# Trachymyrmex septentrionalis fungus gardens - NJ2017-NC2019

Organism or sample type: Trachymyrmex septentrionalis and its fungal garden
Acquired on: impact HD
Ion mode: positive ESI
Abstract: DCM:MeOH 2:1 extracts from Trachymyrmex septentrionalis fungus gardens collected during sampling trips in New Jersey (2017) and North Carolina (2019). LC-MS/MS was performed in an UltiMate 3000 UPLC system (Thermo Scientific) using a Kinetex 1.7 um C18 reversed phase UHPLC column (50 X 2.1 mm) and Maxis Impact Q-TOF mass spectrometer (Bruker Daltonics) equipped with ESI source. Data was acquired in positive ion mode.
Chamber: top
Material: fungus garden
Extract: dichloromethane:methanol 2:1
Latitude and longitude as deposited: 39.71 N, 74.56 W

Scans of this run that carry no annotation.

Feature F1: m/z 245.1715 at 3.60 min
60.0094;4
67.0208;7
69.0361;7
71.0146;3
74.0271;7
79.0235;5
81.0391;9
82.0344;12
83.0170;5
85.0089;65
87.0133;5
91.0247;6
93.0400;12
96.0503;3
97.0109;7
97.0351;10
105.0416;4
107.0567;12
109.0751;7
111.0574;5
112.0122;4
124.0613;6
127.0849;7
135.0928;5
140.1205;5
142.1353;100
143.1379;8
152.1206;26
153.1030;6
170.1340;88
171.1377;7
184.1484;12
185.1345;56
186.1377;5
196.1143;5
245.1718;21

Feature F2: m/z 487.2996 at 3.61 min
95.0558;12
105.0416;10
107.0572;9
109.0375;11
119.0595;11
121.0744;14
131.0588;12
133.0770;16
135.0940;12
145.0782;15
147.0945;13
157.0774;10
159.0960;16
161.1113;15
171.0961;12
173.1129;12
175.1275;11
185.1133;16
187.0915;10
189.1066;9
197.1160;9
199.1281;9
201.1092;10
203.1265;18
209.1149;10
217.1053;9
245.1706;9
249.1411;9
283.1577;11
451.2799;10
453.2942;12
469.2903;20
471.3023;13
485.2132;12
485.2827;66
487.2991;100

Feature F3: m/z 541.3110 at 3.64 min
86.0641;1
99.0546;1
107.0585;1
119.0582;1
137.0359;2
137.1079;1
147.0940;1
147.9807;2
151.0907;2
183.0822;1
196.1147;1
201.1088;1
207.0482;2
220.1544;1
229.1285;3
231.1217;1
233.0977;1
277.2043;2
370.1550;1
392.1766;2
413.2574;2
419.2121;1
483.2710;1
484.2443;1
484.2707;1
485.2563;1
497.2419;1
497.2776;2
501.2359;1
503.2440;1
503.2999;1
505.2498;1
521.2659;1
538.2999;1
539.2901;7
541.3118;100

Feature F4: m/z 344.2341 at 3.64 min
81.0374;8
95.0568;23
97.0727;8
105.0055;22
107.0556;9
111.0529;20
112.0859;11
114.1013;100
115.1059;10
119.0583;13
121.0738;10
123.0563;11
125.0694;10
129.0896;17
131.0621;10
137.0722;17
140.0833;10
145.0787;10
146.0942;59
153.0699;13
154.1019;12
155.0849;17
183.1054;27
184.1152;17
198.1311;11
201.1177;14
208.1149;11
208.1505;8
218.1223;11
226.1265;8
226.1642;13
252.1821;10
256.1381;10
282.2298;13
284.2082;19
324.2445;10

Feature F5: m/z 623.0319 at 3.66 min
269.9235;4
287.9356;4
289.9320;7
290.9160;4
291.9284;4
331.9447;11
351.9510;6
353.9492;4
393.9632;17
395.9611;4
413.9712;13
415.9676;11
455.9832;19
457.9810;6
475.9893;19
477.9852;33
540.0043;90
541.0061;10
558.0150;29
559.0149;4
623.0312;100

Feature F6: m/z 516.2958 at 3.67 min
107.0583;34
119.0589;46
133.0761;37
145.0781;65
147.0941;43
159.0946;43
161.0745;51
161.1100;42
173.1125;100
175.1284;41
185.1125;34
187.1287;99
191.1255;37
203.1253;62
205.1410;46
208.0463;94
215.1260;41
223.1530;33
231.1228;49
233.1380;83
249.1368;39
267.1467;41
337.2439;50
419.2900;37
435.2839;34
437.2988;59
453.2918;36
455.3101;33
462.2617;54
465.2925;33
473.3189;55
483.3072;32
501.3168;55
513.3152;66
514.3198;32
516.2997;32

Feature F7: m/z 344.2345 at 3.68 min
81.0375;8
91.0252;13
93.0426;13
95.0566;21
97.0717;8
100.0818;12
107.0598;17
109.0736;10
110.0667;8
111.0535;40
112.0575;7
114.1004;100
119.0582;21
129.0900;22
131.0610;7
135.0932;9
137.0715;24
140.0854;8
142.1380;7
143.0639;9
145.0784;7
146.0950;56
147.0367;8
153.1051;15
154.1006;14
155.0834;9
165.0703;20
180.1210;8
183.1043;24
184.1114;14
188.1077;9
201.1171;14
218.1183;8
226.1288;7
231.0837;11
256.1414;18

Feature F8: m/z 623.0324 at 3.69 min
269.9225;4
289.9320;5
290.9159;4
331.9445;10
351.9512;7
353.9438;4
393.9634;21
413.9699;13
415.9654;11
455.9823;18
457.9784;5
475.9902;18
477.9858;33
540.0045;86
541.0083;10
558.0144;28
623.0319;100

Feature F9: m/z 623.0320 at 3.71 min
269.9234;4
287.9361;4
289.9319;6
291.9262;4
329.9493;4
331.9441;13
333.9402;5
351.9511;8
373.9573;4
391.9680;4
393.9651;20
395.9581;4
413.9705;15
415.9665;13
455.9835;18
457.9797;6
475.9901;20
477.9858;35
478.9835;4
540.0043;89
541.0063;10
558.0145;29
623.0318;100

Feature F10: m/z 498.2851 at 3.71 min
107.9848;4
123.0548;4
125.9966;100
127.9923;5
145.0783;7
147.0937;7
157.0797;4
159.0954;12
161.1107;7
171.0958;5
173.1123;5
185.1131;5
187.1282;8
191.1245;5
199.1292;5
208.0465;6
209.1129;4
211.1320;7
213.1449;7
215.1262;4
227.1270;5
229.1421;5
237.1467;4
241.1451;4
255.1599;4
319.2303;12
320.2352;4
337.2437;29
338.2437;9
355.2540;27
356.2584;5
462.2616;11
463.2664;4
480.2734;18
481.2769;6
496.2682;5

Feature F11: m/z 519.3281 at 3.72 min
121.0752;19
133.0766;15
135.0922;13
145.0780;19
147.0940;12
147.9809;98
159.0956;20
161.0757;12
161.1104;13
163.1269;12
171.0941;13
173.1113;50
175.1284;18
185.1125;21
187.1303;21
191.1248;39
203.1244;29
217.1057;14
219.1217;21
221.1378;17
233.1389;18
245.1026;11
247.1194;14
259.1194;34
263.1142;12
393.2310;15
435.2825;14
453.2939;19
455.3075;11
465.2918;12
471.3058;16
481.2900;22
499.3025;17
516.3371;13
517.3123;100
519.3214;20

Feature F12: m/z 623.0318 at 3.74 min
125.9660;4
247.9182;4
269.9244;5
287.9357;4
289.9315;8
290.9145;5
291.9278;4
309.9413;4
329.9496;4
331.9442;11
333.9402;4
351.9505;10
353.9485;4
393.9641;24
395.9578;4
413.9704;15
415.9656;13
455.9834;22
457.9783;8
475.9890;21
477.9861;37
478.9844;4
540.0042;97
541.0071;11
558.0157;35
623.0320;100

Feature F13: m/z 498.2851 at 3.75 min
95.0562;14
107.0581;14
109.0750;11
119.0599;23
121.0753;14
125.9967;100
131.0615;11
133.0769;15
145.0786;11
147.0932;17
157.0796;11
159.0961;23
161.1111;14
171.0944;12
173.1110;26
175.0920;15
175.1257;11
183.1006;13
185.1126;14
189.1068;10
197.1139;18
199.1293;13
201.1085;12
201.1453;12
203.1242;14
211.1298;18
213.1479;12
217.1040;10
253.1101;11
337.2432;15
353.2369;11
483.3069;16
495.2358;10
495.2723;21
496.2585;23
498.2840;18

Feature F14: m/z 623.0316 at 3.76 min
269.9230;4
287.9366;4
289.9312;4
290.9155;4
291.9266;4
329.9476;5
331.9451;11
351.9515;6
353.9476;4
373.9573;4
393.9648;21
413.9701;14
415.9671;12
455.9822;19
457.9791;6
475.9899;20
477.9859;37
478.9864;5
540.0038;94
541.0073;9
558.0131;29
559.0178;4
623.0313;100

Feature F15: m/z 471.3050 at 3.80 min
105.0418;5
107.0580;5
119.0600;3
121.0754;5
123.0918;3
133.0765;8
135.0563;3
135.0929;7
145.0793;7
147.0940;7
149.0726;3
157.0800;5
159.0940;10
161.1101;6
171.0971;5
173.1127;6
175.0909;3
175.1287;3
183.0950;4
185.1116;4
187.0921;3
187.1279;6
197.1136;3
199.1310;4
201.1449;3
203.1264;5
213.1488;3
215.1243;4
217.1035;5
227.1278;3
371.2074;4
427.2796;7
453.2950;3
468.2827;5
469.2888;100
471.3008;14

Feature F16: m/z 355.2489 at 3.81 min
81.0392;33
91.0234;42
95.0532;27
105.0385;33
107.0568;63
109.0729;27
121.0750;100
125.0723;35
126.1020;45
131.0626;48
133.0774;86
135.0926;28
140.1156;29
145.0435;25
145.0777;27
147.0954;49
149.0393;37
149.1070;34
153.0752;25
157.0816;31
161.1104;33
163.1257;29
171.0957;30
174.1142;26
177.1097;75
179.0877;25
180.1163;38
194.1367;57
198.1299;80
201.0692;30
213.1504;25
241.1371;31
353.2206;83

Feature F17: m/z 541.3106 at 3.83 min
105.0402;2
107.0582;4
109.0730;4
121.0758;2
123.0545;3
135.0564;3
135.0931;3
138.0273;3
147.0948;4
161.0782;3
161.1147;2
173.1133;3
177.0694;3
184.0562;4
187.0904;2
189.1033;3
229.1314;4
241.1291;5
257.1166;2
483.2633;2
485.2649;3
495.3110;2
497.3207;92
498.3231;37
499.2659;4
499.3294;6
501.2771;3
503.2594;3
521.2947;3
523.2617;4
525.3208;2
538.2797;3
538.3474;2
539.2167;3
539.2960;28
541.3102;100

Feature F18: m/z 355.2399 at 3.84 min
95.0556;4
105.0423;5
109.0726;5
119.0573;6
121.0768;3
131.0589;4
135.0949;3
145.0766;4
147.0948;5
159.0958;7
161.1138;5
164.9971;4
173.1114;5
177.1077;3
180.9914;3
183.0618;3
195.0962;3
198.1289;3
203.1286;4
229.0420;3
231.1279;3
233.1098;3
237.0658;3
269.0924;4
301.2049;3
353.2208;100

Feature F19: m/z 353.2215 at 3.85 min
79.0221;2
93.0418;2
95.0575;2
105.0410;3
107.0580;4
117.0427;2
119.0594;6
121.0760;5
131.0609;2
133.0772;6
135.0571;2
135.0951;3
140.1188;2
142.0540;2
147.0929;2
157.0754;2
159.0977;4
173.1117;3
175.0901;2
177.1048;3
194.0881;2
201.1444;4
211.1316;2
213.1046;3
225.1112;2
231.0775;2
255.1207;2
257.0475;3
261.0936;2
269.0984;2
273.1700;2
293.2057;2
335.2054;2
351.1715;3
351.2041;12
353.2215;100

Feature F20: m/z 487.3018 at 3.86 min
107.0579;37
109.0729;24
119.0598;21
121.0760;28
131.0604;21
133.0760;38
135.0933;22
145.0780;26
147.0940;41
157.0787;29
159.0948;43
161.0740;21
161.1112;33
171.0956;27
173.0761;20
173.1116;36
174.1038;23
175.1288;32
177.1067;29
185.1132;23
187.0909;30
187.1299;21
189.1068;22
191.1257;24
199.0934;19
199.1295;21
201.1090;24
203.1246;20
205.1392;22
433.2661;20
451.2750;28
469.2914;45
471.3047;40
485.2387;24
485.2843;52
487.3012;100

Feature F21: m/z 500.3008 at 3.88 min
107.0582;7
119.0597;9
121.0752;9
125.9969;53
133.0772;11
135.0924;12
145.0783;7
147.0941;16
149.1091;12
159.0952;11
161.1112;18
163.0899;7
163.1280;8
173.1127;10
175.1289;16
177.1075;9
185.1131;9
189.1450;11
190.0312;7
199.1295;8
201.1462;44
203.1259;9
208.0468;29
213.1458;8
215.1629;27
262.0982;8
288.1147;9
302.1309;7
321.2479;20
322.2521;7
339.2593;39
340.2623;11
354.1634;8
464.2785;100
465.2828;29
466.2802;12

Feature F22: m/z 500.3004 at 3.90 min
107.0580;11
119.0595;14
121.0753;13
125.9967;58
133.0771;15
135.0923;18
145.0769;11
147.0939;20
149.1103;12
159.0950;16
161.1111;22
163.1268;13
173.1125;11
175.0921;9
175.1286;26
177.1077;14
185.1141;11
187.1300;17
189.1088;9
189.1445;16
190.0307;16
191.1245;9
199.1289;11
201.1457;45
203.1269;9
208.0464;33
215.1624;37
229.1431;10
288.1158;11
302.1310;9
321.2465;23
339.2578;41
340.2620;13
464.2784;100
465.2829;35
466.2788;9

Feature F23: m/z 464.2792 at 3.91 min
95.0561;43
107.0574;47
109.0737;56
119.0595;81
121.0759;58
125.9951;93
131.0623;33
133.0762;88
135.0919;53
145.0791;66
147.0937;78
149.1090;41
157.0791;39
159.0962;83
161.1104;69
163.0898;44
171.0969;46
173.1123;69
175.0919;46
177.1080;33
185.1149;43
187.1286;64
189.1424;40
199.1295;40
201.1460;85
203.1248;35
208.0461;43
211.1302;34
213.1481;38
215.1632;77
227.1271;73
319.2292;52
337.2431;72
339.2575;40
412.2791;100
464.2743;68

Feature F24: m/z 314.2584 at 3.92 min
69.0351;4
81.0420;4
83.0535;4
93.0394;11
95.0563;9
105.0431;4
107.0596;10
109.0358;4
109.0747;8
111.0560;4
119.0589;10
121.0755;4
123.0924;7
128.0357;4
128.1184;100
129.1209;6
131.0601;4
135.0922;15
137.0695;4
142.1371;17
147.0933;4
154.1014;19
159.0936;6
163.0902;5
168.1201;6
169.0807;6
172.1110;10
173.1121;5
195.1003;4
197.1171;4
213.0515;4
213.1497;5
251.1582;4
279.0847;4
296.2438;13

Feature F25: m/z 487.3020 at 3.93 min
105.0419;25
107.0576;20
109.0739;27
119.0603;26
121.0756;22
133.0775;47
135.0925;24
145.0787;35
147.0928;34
157.0802;19
159.0946;47
161.0764;28
171.0959;25
173.1126;52
175.1284;29
185.1125;27
187.1288;34
189.1452;19
191.1230;22
197.1125;19
201.1095;34
203.1255;30
213.1120;24
217.1072;23
231.1226;24
233.1403;20
279.2177;34
421.2691;21
433.2730;20
451.2794;42
469.2916;27
471.3058;21
485.2462;27
485.2857;40
485.3207;27
487.3005;100

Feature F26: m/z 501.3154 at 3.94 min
95.0557;29
105.0424;26
107.0578;28
109.0732;27
121.0759;39
133.0759;43
135.0913;25
145.0781;40
147.0931;32
149.1099;28
157.0782;31
159.0943;32
161.1107;34
171.0962;27
173.1118;65
175.1275;50
177.1069;27
183.0969;29
185.1133;56
187.1294;84
189.1450;33
190.0311;75
195.0998;26
201.1451;38
203.1248;37
205.1422;26
215.1257;33
439.3119;29
457.2908;44
464.2796;54
465.2907;37
467.3105;36
483.3028;42
485.3151;29
499.2977;71
501.3176;100

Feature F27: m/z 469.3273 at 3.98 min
95.0563;25
105.0418;24
107.0578;49
109.0737;24
119.0594;64
121.0755;62
123.0905;20
131.0610;27
133.0765;63
135.0925;29
143.0623;24
145.0782;61
147.0937;40
149.1103;22
157.0797;28
159.0952;72
161.1106;29
171.0964;27
173.1116;61
175.1276;46
185.1137;68
187.1290;100
189.1452;29
199.1299;69
201.1460;87
203.1251;54
211.1314;27
213.1472;55
215.1631;22
217.1418;23
219.1578;43
241.1794;21
245.1397;22
249.1344;23
405.3087;82
406.3124;28

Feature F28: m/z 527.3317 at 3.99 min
107.0583;1
109.0748;1
133.0759;2
135.0927;2
145.0781;1
157.0824;1
159.0954;1
171.0961;1
173.1120;2
184.0545;1
187.1302;1
189.1456;1
191.1265;1
197.1131;1
199.1275;2
201.1478;2
205.1431;1
223.1288;1
229.1449;1
231.0876;1
245.1407;1
313.1686;1
429.2899;1
465.2895;1
467.2779;1
467.3030;1
483.2667;1
483.3383;2
484.3522;1
485.2779;1
507.2737;1
511.2694;1
513.2762;1
524.3033;2
525.3155;18
527.3318;100

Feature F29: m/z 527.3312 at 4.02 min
81.0385;3
107.0581;4
119.0592;3
121.0740;4
123.0908;4
135.0923;4
139.0866;3
147.0933;5
159.0971;3
161.1099;4
173.1127;3
177.1074;5
184.0539;5
195.0804;3
199.0920;3
201.1462;3
225.1488;3
351.1712;3
369.2002;3
405.2379;3
437.2597;3
453.2562;3
467.2722;5
468.2749;4
469.2856;12
483.2658;5
483.3020;4
484.2750;3
485.2901;10
486.2897;3
499.2680;3
511.2703;3
513.2828;4
524.2907;5
525.3140;49
527.3321;100

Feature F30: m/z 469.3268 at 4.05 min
95.0563;5
109.0731;6
119.0591;6
121.0750;4
133.0777;4
135.0564;4
135.0921;4
143.0605;3
145.0771;10
147.0957;6
157.0779;4
159.0954;10
161.0734;4
161.1122;7
163.0882;4
171.0952;5
173.1111;7
174.1196;3
175.0902;5
175.1274;5
185.1127;9
187.0927;3
187.1291;4
189.1075;4
191.1230;3
199.1292;6
201.1451;9
203.1262;5
205.1443;4
213.1468;4
219.1211;4
229.1468;4
307.1178;3
437.2955;3
455.3104;5
467.2726;100

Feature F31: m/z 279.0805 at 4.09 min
107.0564;1
129.0466;1
154.0560;2
171.0179;3
173.0315;12
183.0153;1
201.0287;100
202.0330;11
219.0407;67
220.0437;7
279.0811;77

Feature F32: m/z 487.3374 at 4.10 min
95.0557;18
105.0437;14
107.0576;21
109.0739;15
119.0594;32
121.0746;24
131.0601;16
133.0768;28
135.0934;21
145.0784;28
147.0936;29
157.0812;15
159.0953;28
161.1113;25
171.0944;17
173.1120;41
175.1284;31
177.1071;13
187.1290;26
188.1323;14
189.1436;23
191.1221;13
199.1311;22
201.1478;17
203.1257;25
205.1410;15
215.1252;14
217.1390;13
233.1396;13
235.1545;14
441.3252;18
451.3185;14
453.2937;13
471.3087;16
485.2860;33
487.3383;100

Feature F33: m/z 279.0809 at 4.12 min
95.0551;1
105.0162;1
129.0437;1
140.9865;1
171.0156;2
173.0314;14
174.0353;1
183.0147;3
201.0284;100
202.0316;10
203.0342;1
219.0404;69
220.0439;10
221.0472;2
279.0811;86

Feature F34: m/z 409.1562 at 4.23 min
79.0246;4
94.9940;3
95.0204;3
95.0569;5
105.0420;4
109.0723;4
113.0075;7
118.0600;19
119.0567;3
121.0818;3
145.0789;6
147.0939;4
151.0516;4
159.0952;8
161.1094;4
163.1262;4
175.0915;6
213.1455;5
215.1240;4
229.1521;4
243.1584;4
269.1651;3
281.1234;14
283.0995;5
295.1402;14
296.1418;3
333.1645;3
342.2248;3
347.1989;3
353.2403;3
363.2201;3
391.2511;5
406.2240;4
407.2321;21
409.1546;100

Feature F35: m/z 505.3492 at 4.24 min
95.0568;12
107.0576;14
109.0747;14
119.0590;16
120.0559;11
121.0768;12
131.0614;10
133.0768;25
135.0925;23
136.0512;15
145.0785;16
147.0942;20
159.0950;14
161.1107;14
162.0338;35
173.1127;21
175.1279;26
177.1424;10
187.1289;29
189.1455;23
190.0311;100
191.0345;12
201.1463;16
205.1405;15
215.1274;14
217.1413;10
219.1275;13
233.1385;13
247.1266;10
263.2246;10
411.2829;13
421.3020;10
439.3146;15
457.3239;15
467.3084;11
503.3315;60

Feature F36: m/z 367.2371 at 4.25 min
95.0577;5
103.0254;3
107.0567;5
109.0747;4
117.0439;3
119.0589;3
131.0614;4
133.0773;2
135.0929;5
136.0246;3
137.0712;3
145.0774;4
149.0723;2
149.1094;3
151.0533;2
159.0951;5
163.0555;2
179.0152;3
195.0781;4
195.0996;3
207.0797;3
211.0791;2
211.1291;3
221.0969;3
223.0787;2
231.0399;4
247.0710;2
290.1990;2
331.1791;3
349.1833;3
365.1850;12
365.2161;6
367.2382;100

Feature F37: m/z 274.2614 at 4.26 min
70.0325;2
79.0220;2
81.0379;2
88.0451;8
93.0388;3
102.0625;4
106.0588;8
131.0595;1
133.0785;2
147.0320;1
171.0952;2
212.2209;3
230.2323;3
256.2503;19
257.2549;2
272.2231;2
274.2617;100

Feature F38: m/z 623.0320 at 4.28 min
269.9245;4
289.9307;5
291.9283;4
331.9456;10
351.9506;6
353.9462;4
393.9630;18
413.9704;9
415.9669;10
455.9837;16
457.9783;5
475.9893;16
477.9858;31
540.0048;84
541.0080;9
558.0150;27
623.0312;100

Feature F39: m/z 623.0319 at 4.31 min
269.9235;4
274.9187;4
289.9306;7
290.9162;5
291.9281;4
331.9439;14
333.9396;5
351.9512;10
353.9454;4
393.9640;21
413.9709;15
415.9665;14
455.9838;20
457.9792;6
475.9900;22
477.9853;36
478.9877;4
540.0039;99
541.0080;12
558.0161;34
623.0316;100

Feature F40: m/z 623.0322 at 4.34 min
269.9233;5
287.9356;5
289.9317;8
290.9158;6
291.9269;4
331.9439;11
333.9395;5
351.9512;9
353.9489;5
373.9573;5
393.9640;23
413.9720;15
415.9679;13
455.9824;20
457.9804;7
475.9901;28
477.9850;38
478.9867;4
540.0043;100
541.0067;11
558.0148;35
559.0184;4
623.0317;99
